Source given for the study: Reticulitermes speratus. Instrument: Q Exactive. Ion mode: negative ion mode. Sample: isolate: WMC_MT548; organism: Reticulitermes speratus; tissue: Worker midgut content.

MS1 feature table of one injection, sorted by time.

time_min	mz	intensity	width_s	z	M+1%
34.14	248.8995	1.4e4	30	-	-
34.14	425.8409	1.3e4	30	-	-
34.18	462.8782	3.3e4	32	-	-
34.18	724.5274	2.9e4	12	-	-
34.18	416.8820	2.6e4	47	-	-
34.18	432.8557	2.2e4	32	-	-
34.18	349.9438	2.1e4	13	-	-
34.18	426.8385	2.1e4	27	-	-
34.18	428.8380	2.0e4	30	-	-
34.18	484.8687	1.6e4	36	-	-
34.18	286.8736	1.4e4	23	-	-
34.18	530.8650	1.4e4	25	-	-
34.21	372.9006	2.9e4	66	-	-
34.21	689.5497	2.8e4	23	-	-
34.21	286.9692	2.6e4	34	-	-
34.21	316.9472	2.4e4	45	-	-
34.21	440.8868	2.2e4	30	-	-
34.21	871.5689	2.2e4	8	-	-
34.21	760.5119	2.0e4	32	-	-
34.21	517.8316	1.9e4	30	-	-
34.21	412.8639	1.7e4	50	-	-
34.21	400.9080	1.7e4	30	-	-
34.21	442.8818	1.6e4	27	-	-
34.21	270.9000	1.5e4	32	-	-
34.21	498.1779	1.5e4	27	-	-
34.21	307.8896	1.4e4	30	-	-
34.21	446.9036	1.3e4	27	-	-
34.21	262.9112	1.3e4	27	-	-
34.25	478.8522	3.9e4	34	-	-
34.25	875.5635	2.5e4	17	-	-
34.25	713.5116	2.3e4	8	-	-
34.25	409.9549	2.1e4	80	-	-
34.25	539.8224	1.6e4	32	-	-
34.25	439.8869	1.5e4	23	-	-
34.25	533.8056	1.3e4	34	-	-
34.28	854.5896	3.9e4	17	1	54
34.28	378.9171	3.6e4	80	-	-
34.28	308.9347	2.9e4	47	-	-
34.28	248.9089	2.7e4	45	-	-
34.28	500.8429	2.0e4	27	-	-
